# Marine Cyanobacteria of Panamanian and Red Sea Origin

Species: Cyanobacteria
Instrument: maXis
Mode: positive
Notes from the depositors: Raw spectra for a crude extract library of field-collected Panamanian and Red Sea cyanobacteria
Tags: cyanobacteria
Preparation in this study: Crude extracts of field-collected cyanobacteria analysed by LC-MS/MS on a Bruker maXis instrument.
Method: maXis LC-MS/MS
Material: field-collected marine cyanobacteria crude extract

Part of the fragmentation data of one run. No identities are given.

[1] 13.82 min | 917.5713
    m/z 146.117 intensité 6
    m/z 551.265 intensité 51
    m/z 552.270 intensité 33
    m/z 553.277 intensité 6
    m/z 579.260 intensité 16
    m/z 580.256 intensité 6
    m/z 607.256 intensité 9
    m/z 621.269 intensité 18
    m/z 622.276 intensité 5
    m/z 625.228 intensité 8
    m/z 626.221 intensité 6
    m/z 639.279 intensité 14
    m/z 640.281 intensité 7
    m/z 643.228 intensité 7
    m/z 831.573 intensité 7
    m/z 914.585 intensité 7
    m/z 914.711 intensité 6
    m/z 917.576 intensité 100

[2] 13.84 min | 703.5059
    m/z 164.150 intensité 4
    m/z 263.164 intensité 5
    m/z 349.121 intensité 5
    m/z 374.267 intensité 5
    m/z 461.234 intensité 5
    m/z 479.265 intensité 17
    m/z 481.259 intensité 4
    m/z 482.379 intensité 5
    m/z 498.363 intensité 4
    m/z 519.364 intensité 5
    m/z 591.382 intensité 29
    m/z 592.392 intensité 15
    m/z 593.385 intensité 6
    m/z 637.465 intensité 5
    m/z 645.497 intensité 4
    m/z 701.546 intensité 5
    m/z 701.693 intensité 5
    m/z 703.508 intensité 100

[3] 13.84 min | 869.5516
    m/z 179.141 intensité 5
    m/z 325.107 intensité 4
    m/z 459.226 intensité 5
    m/z 463.558 intensité 7
    m/z 533.251 intensité 55
    m/z 534.254 intensité 17
    m/z 535.257 intensité 6
    m/z 559.312 intensité 5
    m/z 592.267 intensité 34
    m/z 593.272 intensité 75
    m/z 594.274 intensité 34
    m/z 595.279 intensité 8
    m/z 761.519 intensité 4
    m/z 805.608 intensité 4
    m/z 866.526 intensité 5
    m/z 866.614 intensité 6
    m/z 867.574 intensité 10
    m/z 869.556 intensité 100

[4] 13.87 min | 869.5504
    m/z 283.165 intensité 3
    m/z 430.299 intensité 5
    m/z 517.216 intensité 5
    m/z 520.236 intensité 4
    m/z 533.253 intensité 50
    m/z 534.253 intensité 18
    m/z 535.260 intensité 3
    m/z 537.287 intensité 3
    m/z 565.272 intensité 5
    m/z 592.263 intensité 49
    m/z 593.270 intensité 87
    m/z 594.275 intensité 38
    m/z 595.276 intensité 16
    m/z 866.720 intensité 4
    m/z 867.494 intensité 4
    m/z 867.557 intensité 4
    m/z 867.616 intensité 5
    m/z 869.554 intensité 100

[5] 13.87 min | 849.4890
    m/z 122.097 intensité 8
    m/z 158.118 intensité 6
    m/z 193.079 intensité 8
    m/z 370.348 intensité 7
    m/z 515.237 intensité 8
    m/z 519.281 intensité 6
    m/z 547.267 intensité 44
    m/z 548.272 intensité 20
    m/z 549.266 intensité 6
    m/z 564.279 intensité 19
    m/z 565.272 intensité 25
    m/z 567.269 intensité 6
    m/z 786.998 intensité 7
    m/z 845.559 intensité 6
    m/z 845.615 intensité 8
    m/z 847.437 intensité 7
    m/z 847.722 intensité 9
    m/z 849.489 intensité 100

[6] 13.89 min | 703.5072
    m/z 281.241 intensité 1
    m/z 349.123 intensité 1
    m/z 367.136 intensité 2
    m/z 368.134 intensité 1
    m/z 391.273 intensité 1
    m/z 406.196 intensité 1
    m/z 424.201 intensité 1
    m/z 462.255 intensité 1
    m/z 479.259 intensité 9
    m/z 480.263 intensité 2
    m/z 535.321 intensité 1
    m/z 591.384 intensité 25
    m/z 592.390 intensité 8
    m/z 593.393 intensité 2
    m/z 594.398 intensité 1
    m/z 701.408 intensité 1
    m/z 701.564 intensité 1
    m/z 703.510 intensité 100

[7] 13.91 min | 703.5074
    m/z 335.224 intensité 1
    m/z 349.124 intensité 1
    m/z 367.137 intensité 2
    m/z 391.286 intensité 1
    m/z 448.343 intensité 1
    m/z 461.251 intensité 1
    m/z 462.253 intensité 1
    m/z 479.262 intensité 8
    m/z 480.264 intensité 2
    m/z 481.270 intensité 1
    m/z 535.325 intensité 1
    m/z 591.387 intensité 29
    m/z 592.390 intensité 11
    m/z 593.396 intensité 2
    m/z 594.399 intensité 1
    m/z 647.443 intensité 1
    m/z 701.525 intensité 2
    m/z 703.512 intensité 100

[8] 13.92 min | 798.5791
    m/z 109.104 intensité 5
    m/z 118.126 intensité 5
    m/z 144.099 intensité 6
    m/z 161.126 intensité 5
    m/z 188.107 intensité 5
    m/z 198.103 intensité 5
    m/z 245.220 intensité 8
    m/z 444.198 intensité 6
    m/z 574.330 intensité 5
    m/z 575.346 intensité 7
    m/z 686.460 intensité 10
    m/z 687.464 intensité 5
    m/z 794.500 intensité 5
    m/z 795.587 intensité 6
    m/z 796.532 intensité 6
    m/z 796.634 intensité 7
    m/z 796.722 intensité 6
    m/z 798.584 intensité 100

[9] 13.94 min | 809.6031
    m/z 130.158 intensité 7
    m/z 146.119 intensité 8
    m/z 163.079 intensité 4
    m/z 181.052 intensité 6
    m/z 194.123 intensité 4
    m/z 310.286 intensité 4
    m/z 439.262 intensité 6
    m/z 462.235 intensité 5
    m/z 515.241 intensité 5
    m/z 534.260 intensité 33
    m/z 535.268 intensité 100
    m/z 536.268 intensité 23
    m/z 537.253 intensité 6
    m/z 745.621 intensité 4
    m/z 806.559 intensité 5
    m/z 806.620 intensité 5
    m/z 807.548 intensité 9
    m/z 809.605 intensité 22

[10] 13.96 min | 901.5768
    m/z 515.240 intensité 11
    m/z 531.234 intensité 14
    m/z 532.240 intensité 10
    m/z 559.233 intensité 24
    m/z 563.262 intensité 29
    m/z 564.258 intensité 18
    m/z 567.464 intensité 9
    m/z 590.244 intensité 9
    m/z 591.256 intensité 78
    m/z 592.257 intensité 24
    m/z 593.259 intensité 9
    m/z 608.248 intensité 8
    m/z 622.275 intensité 7
    m/z 623.279 intensité 27
    m/z 624.288 intensité 14
    m/z 869.559 intensité 13
    m/z 898.490 intensité 8
    m/z 901.578 intensité 100

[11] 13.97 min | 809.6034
    m/z 146.114 intensité 7
    m/z 309.275 intensité 9
    m/z 325.093 intensité 6
    m/z 343.104 intensité 8
    m/z 437.223 intensité 7
    m/z 447.212 intensité 7
    m/z 526.365 intensité 8
    m/z 534.259 intensité 39
    m/z 535.266 intensité 100
    m/z 536.270 intensité 20
    m/z 537.257 intensité 14
    m/z 558.338 intensité 9
    m/z 780.635 intensité 8
    m/z 807.524 intensité 15
    m/z 807.605 intensité 6
    m/z 809.610 intensité 38

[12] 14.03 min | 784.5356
    m/z 106.063 intensité 10
    m/z 107.071 intensité 12
    m/z 118.122 intensité 5
    m/z 122.096 intensité 100
    m/z 123.093 intensité 15
    m/z 124.083 intensité 8
    m/z 264.269 intensité 7
    m/z 495.259 intensité 14
    m/z 551.319 intensité 8
    m/z 607.378 intensité 5
    m/z 663.447 intensité 17
    m/z 664.443 intensité 7
    m/z 781.445 intensité 4
    m/z 781.515 intensité 5
    m/z 781.631 intensité 4

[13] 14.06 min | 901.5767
    m/z 515.236 intensité 6
    m/z 531.238 intensité 27
    m/z 532.241 intensité 12
    m/z 558.226 intensité 6
    m/z 559.235 intensité 18
    m/z 560.245 intensité 7
    m/z 561.229 intensité 6
    m/z 563.267 intensité 31
    m/z 564.265 intensité 15
    m/z 591.259 intensité 90
    m/z 592.263 intensité 45
    m/z 593.258 intensité 5
    m/z 622.279 intensité 10
    m/z 623.285 intensité 39
    m/z 624.290 intensité 14
    m/z 869.561 intensité 10
    m/z 870.560 intensité 8
    m/z 901.584 intensité 100

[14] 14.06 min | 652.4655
    m/z 133.101 intensité 6
    m/z 135.117 intensité 4
    m/z 144.087 intensité 5
    m/z 155.109 intensité 5
    m/z 197.068 intensité 6
    m/z 200.161 intensité 8
    m/z 267.184 intensité 9
    m/z 268.188 intensité 5
    m/z 303.052 intensité 5
    m/z 368.178 intensité 5
    m/z 396.228 intensité 100
    m/z 397.234 intensité 56
    m/z 398.227 intensité 35
    m/z 399.235 intensité 8
    m/z 449.253 intensité 5
    m/z 649.436 intensité 7
    m/z 650.517 intensité 6
    m/z 652.471 intensité 51

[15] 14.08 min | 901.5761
    m/z 240.149 intensité 6
    m/z 515.240 intensité 12
    m/z 531.236 intensité 29
    m/z 532.239 intensité 18
    m/z 559.232 intensité 24
    m/z 560.235 intensité 10
    m/z 563.265 intensité 39
    m/z 564.270 intensité 20
    m/z 590.250 intensité 7
    m/z 591.260 intensité 100
    m/z 592.263 intensité 51
    m/z 593.272 intensité 10
    m/z 622.276 intensité 18
    m/z 623.286 intensité 43
    m/z 624.288 intensité 28
    m/z 625.288 intensité 13
    m/z 869.546 intensité 8
    m/z 901.583 intensité 60

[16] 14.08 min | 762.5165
    m/z 100.073 intensité 18
    m/z 101.068 intensité 11
    m/z 102.131 intensité 20
    m/z 439.206 intensité 19
    m/z 440.207 intensité 14
    m/z 456.368 intensité 8
    m/z 495.262 intensité 100
    m/z 496.268 intensité 29
    m/z 497.273 intensité 11
    m/z 500.424 intensité 8
    m/z 551.330 intensité 36
    m/z 552.329 intensité 12
    m/z 553.324 intensité 11
    m/z 607.396 intensité 15
    m/z 663.452 intensité 93
    m/z 664.456 intensité 66
    m/z 665.458 intensité 21
    m/z 725.372 intensité 32

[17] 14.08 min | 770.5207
    m/z 108.080 intensité 100
    m/z 109.075 intensité 14
    m/z 537.393 intensité 3
    m/z 551.314 intensité 4
    m/z 663.456 intensité 7
    m/z 664.448 intensité 3
    m/z 685.436 intensité 4
    m/z 686.423 intensité 3
    m/z 712.327 intensité 3
    m/z 725.382 intensité 10
    m/z 726.383 intensité 5
    m/z 727.373 intensité 9
    m/z 728.394 intensité 6
    m/z 729.374 intensité 4
    m/z 767.503 intensité 4
    m/z 767.556 intensité 5
    m/z 767.687 intensité 3
    m/z 768.618 intensité 5

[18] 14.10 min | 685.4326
    m/z 685.437 intensité 100

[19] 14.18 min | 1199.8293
    m/z 482.754 intensité 4
    m/z 535.234 intensité 2
    m/z 537.395 intensité 100
    m/z 538.395 intensité 36
    m/z 538.498 intensité 3
    m/z 539.391 intensité 14
    m/z 540.410 intensité 6
    m/z 592.791 intensité 4
    m/z 663.466 intensité 3
    m/z 685.437 intensité 20
    m/z 686.438 intensité 13
    m/z 687.447 intensité 8
    m/z 688.455 intensité 2
    m/z 1196.854 intensité 4
    m/z 1199.842 intensité 10

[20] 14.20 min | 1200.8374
    m/z 111.095 intensité 4
    m/z 337.281 intensité 3
    m/z 535.275 intensité 3
    m/z 536.892 intensité 2
    m/z 537.395 intensité 100
    m/z 538.399 intensité 38
    m/z 539.393 intensité 13
    m/z 539.529 intensité 2
    m/z 540.398 intensité 3
    m/z 685.434 intensité 19
    m/z 686.432 intensité 14
    m/z 687.435 intensité 4
